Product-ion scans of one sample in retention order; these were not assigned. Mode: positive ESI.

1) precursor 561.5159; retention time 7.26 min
<mass_to_charge>544.492 526.478 525.477 524.476 316.282 315.280 314.276 288.251 287.248 286.246 285.241</mass_to_charge>
<h>3 100 5 8 9 13 10 6 10 12 5</h>

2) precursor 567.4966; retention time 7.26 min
<mass_to_charge>567.491 549.538 549.489 548.544 531.532 339.287 313.274 311.257 285.242 283.286 282.281 265.272 264.269 252.268 237.219</mass_to_charge>
<h>56 72 100 3 7 18 60 45 17 4 4 30 28 3 3</h>

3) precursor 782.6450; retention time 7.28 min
<mass_to_charge>782.636 765.610 764.633 747.608 593.508 591.486 577.516 575.502 549.480 537.410 511.400 509.381 493.387 491.371 483.356 467.372 383.243 255.159</mass_to_charge>
<h>100 5 4 13 7 2 3 6 5 3 2 18 3 11 5 16 3 3</h>

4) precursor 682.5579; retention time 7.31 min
<mass_to_charge>682.558 665.556 664.562 647.444 622.311 549.483 521.449 507.431 493.424 493.394 479.415 465.396 437.324 411.310 409.287 383.281 313.280 155.104</mass_to_charge>
<h>100 6 4 4 5 49 6 4 35 11 16 3 15 17 17 8 4 5</h>

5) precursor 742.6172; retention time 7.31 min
<mass_to_charge>724.653 724.556 707.578 627.537 601.554 601.515 575.505 551.501 497.387 469.353 451.340 439.380 411.348 406.304 404.287 339.292 337.272 213.109</mass_to_charge>
<h>13 20 100 19 29 25 22 91 12 100 17 18 30 26 13 12 49 13</h>

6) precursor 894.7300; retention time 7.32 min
<mass_to_charge>894.732 859.692 841.690 825.691 823.683 759.609 741.600 603.464 589.482 585.449 569.456 563.462 547.473 507.409 503.370 489.354 467.369 463.342</mass_to_charge>
<h>100 12 22 40 8 15 7 7 5 8 7 4 15 5 13 5 6 5</h>

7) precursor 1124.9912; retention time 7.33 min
<mass_to_charge>1124.991 584.523 567.500 558.505 558.437 549.486 541.482 541.403 523.470 339.290 313.274 311.258 285.244</mass_to_charge>
<h>20 100 13 22 5 61 5 16 72 5 28 24 7</h>

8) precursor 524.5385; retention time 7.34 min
<mass_to_charge>524.539 506.525 286.307 268.300 256.264</mass_to_charge>
<h>100 32 6 49 10</h>

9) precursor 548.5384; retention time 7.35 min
<mass_to_charge>548.535 531.479 531.274 530.530 530.501 518.520 312.324 284.292 264.269 252.273 236.238 224.239 167.070 119.088</mass_to_charge>
<h>100 4 7 9 2 5 2 1 28 3 36 3 1 5</h>

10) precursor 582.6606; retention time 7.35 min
<mass_to_charge>565.556 565.509 549.484 547.536 547.469 337.270 313.273 311.257 285.241 263.242</mass_to_charge>
<h>6 6 24 4 100 25 9 46 22 5</h>

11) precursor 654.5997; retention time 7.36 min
<mass_to_charge>654.603 637.517 637.305 619.524 581.245 581.219 525.192 469.100 453.394 353.270 339.276 313.274 88.114 88.078</mass_to_charge>
<h>55 17 76 34 19 11 6 4 6 12 4 4 100 16</h>

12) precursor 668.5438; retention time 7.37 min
<mass_to_charge>668.540 549.487 521.453 423.316 397.292 395.280 369.260 313.271 102.130 102.092</mass_to_charge>
<h>100 75 7 5 11 24 3 3 2 4</h>

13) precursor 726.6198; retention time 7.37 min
<mass_to_charge>709.592 691.581 603.531 593.508 575.502 549.482 547.470 521.453 491.397 463.375 455.362 453.344 439.377 437.361 435.346 411.344 409.331 263.239</mass_to_charge>
<h>36 50 17 23 76 14 22 32 9 10 7 18 22 100 47 61 46 9</h>

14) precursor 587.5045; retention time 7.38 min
<mass_to_charge>570.506 552.496 551.495 550.490 316.283 315.279 314.275 313.267 312.261</mass_to_charge>
<h>5 100 7 7 4 9 13 10 6</h>

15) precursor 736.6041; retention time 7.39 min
<mass_to_charge>736.607 719.595 719.560 595.556 589.480 575.504 563.466 547.473 545.457 493.386 491.368 465.357 463.333 439.342 437.326 339.288 311.255 283.219</mass_to_charge>
<h>100 3 4 4 2 9 5 24 16 9 8 39 3 7 10 3 2 3</h>

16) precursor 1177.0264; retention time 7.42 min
<mass_to_charge>1177.024 610.539 593.513 584.524 575.503 567.498 549.486 339.289 337.274 313.274 311.259</mass_to_charge>
<h>14 100 10 23 46 4 47 13 12 17 14</h>

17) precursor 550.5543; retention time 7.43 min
<mass_to_charge>550.550 532.543 284.295 268.302 266.284 81.072</mass_to_charge>
<h>100 56 27 2 61 2</h>

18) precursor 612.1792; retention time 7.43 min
<mass_to_charge>612.181 595.519 594.516 577.508 576.505 575.500 341.296 340.293 339.284 338.277 337.274 315.280 314.277 313.273 312.261 311.257 264.240 263.236</mass_to_charge>
<h>5 9 9 86 100 4 5 17 29 61 43 16 65 50 15 11 5 4</h>

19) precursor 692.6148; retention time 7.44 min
<mass_to_charge>692.619 675.459 674.616 632.461 619.402 577.516 502.481 376.222 375.209 321.210 320.197 320.183 319.199 314.279 311.252 295.199 100.113 83.087</mass_to_charge>
<h>100 3 7 17 1 33 2 3 6 3 6 3 15 1 1 3 29 3</h>

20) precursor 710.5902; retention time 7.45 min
<mass_to_charge>710.583 693.557 665.460 609.392 577.504 553.335 549.486 535.469 521.453 497.268 496.266 493.388 467.372 465.357 439.346 437.323 411.306 389.301</mass_to_charge>
<h>100 4 11 8 4 3 13 4 42 5 3 9 12 13 8 24 8 4</h>

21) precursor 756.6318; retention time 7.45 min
<mass_to_charge>756.624 739.617 721.593 565.518 551.500 511.398 483.365 465.356 455.336 393.296 364.290 239.234 227.127 171.100</mass_to_charge>
<h>100 4 49 2 30 5 65 4 5 2 3 2 14 3</h>

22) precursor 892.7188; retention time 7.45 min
<mass_to_charge>892.717 857.679 841.688 839.669 823.676 629.466 619.459 613.481 605.476 601.443 589.481 585.448 577.445 573.480 563.461 561.446 547.468 277.217</mass_to_charge>
<h>100 23 15 6 3 3 3 3 3 23 20 12 6 4 25 4 9 7</h>

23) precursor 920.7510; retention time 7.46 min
<mass_to_charge>920.748 903.720 885.709 867.701 851.707 849.692 785.624 767.613 727.579 629.473 611.460 605.475 591.496 589.481 575.500 573.483 529.383 467.373</mass_to_charge>
<h>100 6 25 33 27 9 20 25 5 20 8 11 11 8 7 12 17 6</h>

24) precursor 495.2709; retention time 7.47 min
<mass_to_charge>439.219 439.200 383.144 383.122 327.079</mass_to_charge>
<h>35 100 55 14 98</h>

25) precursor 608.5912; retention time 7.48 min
<mass_to_charge>591.499 575.505 573.483 552.328 551.339 496.268 495.265 440.206 439.202 384.142 383.140 383.130 337.271 328.078 327.078 313.266 311.258 261.224</mass_to_charge>
<h>14 10 33 84 5 100 32 36 10 16 6 4 11 7 7 4 9 4</h>

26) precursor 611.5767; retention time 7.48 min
<mass_to_charge>594.515 576.503 575.502 340.293 339.290 338.277 337.273 314.276 313.273 312.263 311.258 264.241 263.237</mass_to_charge>
<h>13 100 5 8 6 65 56 66 67 6 6 7 8</h>

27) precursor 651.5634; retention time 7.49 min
<mass_to_charge>634.510 616.499 574.487 573.486 546.456 545.456 518.426 490.396 464.378 408.318 407.317 380.287 379.283 354.272 353.268 264.240 263.237 59.064</mass_to_charge>
<h>29 6 97 9 39 5 6 8 8 23 15 100 57 85 73 7 7 12</h>

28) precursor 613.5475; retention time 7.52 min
<mass_to_charge>596.518 578.510 577.511 576.504 508.442 340.281 339.280 338.277 337.272 316.282 315.279 314.276 313.272</mass_to_charge>
<h>4 100 5 6 4 9 13 9 3 7 13 9 6</h>

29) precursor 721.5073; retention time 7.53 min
<mass_to_charge>721.504 606.567 606.538 602.525 601.508 580.552 580.531 579.555 579.533 574.510 574.485 424.311 422.302 421.299 245.225 103.085 102.128 59.064</mass_to_charge>
<h>100 2 2 11 2 3 7 1 2 2 3 3 3 4 1 1 2 5</h>

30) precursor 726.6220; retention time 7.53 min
<mass_to_charge>726.617 709.590 691.587 593.505 575.499 549.488 521.456 481.382 455.372 453.355 452.344 439.377 437.362 435.347 427.338 411.346 313.276 311.258</mass_to_charge>
<h>100 30 74 9 4 40 8 8 18 50 6 12 12 8 9 8 10 7</h>

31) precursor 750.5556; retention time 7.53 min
<mass_to_charge>750.557 733.597 715.587 715.565 617.508 601.516 589.477 575.503 563.457 561.455 547.470 505.387 479.371 463.370 453.356 451.341 437.368 88.114</mass_to_charge>
<h>100 10 7 4 8 3 16 11 6 4 11 4 4 6 7 3 5 9</h>

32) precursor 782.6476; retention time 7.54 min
<mass_to_charge>782.644 765.635 747.610 641.581 577.516 509.383 491.370 483.366 481.349 227.128 171.101</mass_to_charge>
<h>100 6 41 14 33 56 12 36 3 14 2</h>

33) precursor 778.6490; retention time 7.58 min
<mass_to_charge>761.604 743.614 725.597 603.534 599.502 575.498 573.484 571.475 547.464 507.369 505.392 505.354 489.397 481.371 479.333 467.381 465.395 463.380</mass_to_charge>
<h>23 100 7 9 17 9 26 7 13 7 5 31 17 6 12 5 6 19</h>

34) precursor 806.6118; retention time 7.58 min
<mass_to_charge>789.583 788.633 771.610 665.578 577.514 575.501 573.496 573.467 563.500 561.406 549.486 535.390 533.360 515.365 511.360 509.381 507.367 261.221</mass_to_charge>
<h>87 10 46 9 12 17 20 9 16 10 20 15 100 10 35 13 27 18</h>

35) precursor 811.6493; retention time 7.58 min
<mass_to_charge>811.660 794.628 793.632 776.649 776.622 605.541 576.509 538.391 537.375 529.366 519.364 512.385 511.392 510.382 509.384 495.428 313.275 184.071</mass_to_charge>
<h>100 7 3 7 14 3 4 4 5 5 3 12 12 7 4 3 3 4</h>

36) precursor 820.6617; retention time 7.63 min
<mass_to_charge>820.659 803.651 803.622 785.627 769.637 631.493 603.468 577.519 575.499 575.426 573.489 549.414 547.393 523.386 521.385 493.425 491.405 293.213</mass_to_charge>
<h>100 4 5 14 6 5 9 4 6 5 4 8 13 3 9 7 4 5</h>

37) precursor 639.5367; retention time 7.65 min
<mass_to_charge>639.541 622.529 604.528 603.526 602.523 562.488 534.457 478.398 477.388 464.384 380.290 379.282 342.276 341.297 341.272 340.292 339.284 338.276</mass_to_charge>
<h>100 13 90 10 5 8 9 14 5 13 10 7 11 6 14 13 10 8</h>

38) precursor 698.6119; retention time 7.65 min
<mass_to_charge>681.559 577.517 549.485 523.472 521.457 481.397 453.357 425.327 397.294 313.275</mass_to_charge>
<h>3 15 9 74 19 4 66 100 3 6</h>

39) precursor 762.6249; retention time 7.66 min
<mass_to_charge>762.615 745.625 745.593 727.581 601.518 591.495 577.516 573.484 552.501 517.391 506.356 493.395 491.370 489.357 467.373 465.358 463.339 184.074</mass_to_charge>
<h>100 1 7 2 4 1 8 21 2 3 1 1 13 13 8 13 7 2</h>

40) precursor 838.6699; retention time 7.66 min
<mass_to_charge>838.670 821.662 803.641 787.637 785.623 755.628 743.584 653.550 577.515 575.499 565.408 549.490 547.395 539.402 539.383 505.386 495.442 493.414</mass_to_charge>
<h>100 4 13 4 4 3 3 6 6 5 12 3 3 3 4 3 3 3</h>

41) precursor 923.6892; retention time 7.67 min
<mass_to_charge>923.693 905.690 888.743 870.724 854.728 852.710 835.600 788.643 760.618 746.595 632.494 613.477 592.500 590.487 576.503 532.406 531.400 467.371</mass_to_charge>
<h>100 7 4 16 20 4 11 7 3 4 4 3 3 3 5 5 4 3</h>

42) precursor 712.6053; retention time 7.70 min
<mass_to_charge>712.603 695.571 677.565 577.520 539.461 523.467 522.458 521.454 489.393 467.371 439.340 339.295 313.274 285.244 283.228</mass_to_charge>
<h>100 8 5 5 3 28 3 75 3 28 37 5 11 3 6</h>

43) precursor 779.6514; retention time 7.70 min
<mass_to_charge>779.647 762.623 744.620 618.512 602.519 590.487 574.495 521.467 520.440 505.363 492.412 491.409 490.396 482.389 481.386 480.379 479.369 466.404</mass_to_charge>
<h>100 7 36 3 6 4 6 4 5 4 7 4 4 7 7 4 4 5</h>

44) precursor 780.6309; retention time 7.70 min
<mass_to_charge>780.629 763.635 745.625 601.516 591.502 577.518 575.500 551.504 549.490 547.467 509.382 507.366 491.406 481.352 465.394 463.379 420.322 361.274</mass_to_charge>
<h>100 6 12 9 2 9 6 7 3 2 2 34 6 9 3 2 4 5</h>

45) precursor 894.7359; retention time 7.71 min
<mass_to_charge>894.736 877.712 859.697 843.707 841.694 825.691 631.494 605.475 603.462 591.498 587.466 577.442 575.503 563.468 549.489 547.475 467.374 465.356</mass_to_charge>
<h>100 3 21 8 10 5 3 5 21 16 16 2 4 19 17 5 3 4</h>

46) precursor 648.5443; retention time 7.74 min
<mass_to_charge>631.529 631.479 630.607 613.551 613.522 613.498 613.474 549.470 495.433 409.339 361.269 353.258 341.304 337.278 327.290 287.237 269.221 203.184</mass_to_charge>
<h>48 11 6 8 39 8 10 12 7 7 26 14 9 8 100 20 21 8</h>

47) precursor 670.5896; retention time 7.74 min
<mass_to_charge>653.575 551.500 523.469 425.330 411.338 397.292 313.271 88.114</mass_to_charge>
<h>4 100 32 3 4 48 7 7</h>

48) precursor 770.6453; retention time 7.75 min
<mass_to_charge>770.644 753.619 752.602 735.607 579.532 578.522 577.514 551.498 549.486 547.470 497.382 479.373 469.354 467.409 463.372 439.379 313.272 213.113</mass_to_charge>
<h>100 3 2 20 24 2 4 4 11 2 27 3 17 4 3 6 4 6</h>

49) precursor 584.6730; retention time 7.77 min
<mass_to_charge>567.498 549.485 339.288 313.272 311.257 285.240</mass_to_charge>
<h>6 100 5 46 43 6</h>

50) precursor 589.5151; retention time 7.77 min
<mass_to_charge>572.518 554.509 553.508 552.504 316.282 315.278 314.275 313.273</mass_to_charge>
<h>6 100 7 8 22 45 39 15</h>

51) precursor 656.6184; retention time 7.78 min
<mass_to_charge>639.444 639.296 621.486 621.415 620.604 591.379 591.353 579.329 577.536 577.514 549.290 467.380 339.283 313.270 309.047 281.010 252.985 88.114</mass_to_charge>
<h>28 31 25 55 25 96 18 58 24 74 26 16 90 44 66 50 22 100</h>

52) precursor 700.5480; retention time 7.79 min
<mass_to_charge>618.492 595.458 579.520 578.524 577.519 553.508 551.496 523.463 509.452 427.331 426.323 383.307 382.305 381.298 355.281 339.288 313.276 311.237</mass_to_charge>
<h>4 4 100 31 8 8 17 6 4 7 4 11 12 5 34 4 8 4</h>

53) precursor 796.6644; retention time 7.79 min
<mass_to_charge>796.658 779.630 761.623 745.631 605.547 577.513 575.497 552.498 549.485 523.395 522.387 505.387 497.381 495.367 463.341 339.290 313.274 213.112</mass_to_charge>
<h>100 4 33 3 9 18 11 2 6 32 3 4 25 9 3 6 6 3</h>

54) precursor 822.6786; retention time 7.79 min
<mass_to_charge>822.670 805.644 787.637 603.529 579.520 577.514 575.505 549.410 548.397 547.471 547.393 531.403 523.396 522.390 521.383 505.388 339.287 211.131</mass_to_charge>
<h>100 12 20 6 5 23 3 35 5 3 4 8 42 5 4 5 6 4</h>

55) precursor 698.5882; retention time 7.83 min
<mass_to_charge>698.588 663.553 579.518 577.518 551.498 549.493 425.325 407.316 399.312 381.300 339.292 313.274</mass_to_charge>
<h>83 4 6 100 15 4 18 4 4 22 7 7</h>

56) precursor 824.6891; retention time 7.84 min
<mass_to_charge>789.653 683.593 665.531 605.532 603.531 589.483 579.520 577.518 575.499 561.447 551.424 549.487 535.433 533.417 525.403 524.392 507.372 495.444</mass_to_charge>
<h>90 42 26 14 15 19 14 49 15 26 22 100 22 72 16 17 17 42</h>

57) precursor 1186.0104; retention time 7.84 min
<mass_to_charge>1186.005 617.507 591.494</mass_to_charge>
<h>42 100 37</h>

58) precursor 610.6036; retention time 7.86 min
<mass_to_charge>593.514 577.524 575.498 339.290 337.272 313.272 311.261 263.240</mass_to_charge>
<h>10 9 100 12 41 44 9 4</h>

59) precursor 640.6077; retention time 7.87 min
<mass_to_charge>623.549 605.539 604.537 341.295 340.292 339.289</mass_to_charge>
<h>11 100 4 43 64 33</h>

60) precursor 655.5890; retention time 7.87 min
<mass_to_charge>578.511 577.509 550.477 549.477 548.472 410.324 409.321 384.307 383.305 382.301 381.293 380.287 379.283 358.292 357.289 356.285 355.279 354.273</mass_to_charge>
<h>56 15 100 32 21 15 17 53 100 96 61 34 13 24 33 36 25 13</h>

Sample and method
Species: Homo sapiens
Sample: method: positive ion mode; material: white adipose tissue; treatment: vehicle control (untreated)
Project: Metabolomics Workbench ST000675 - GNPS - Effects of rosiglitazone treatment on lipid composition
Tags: Metabolomics Workbench, ST000675, MS analysis
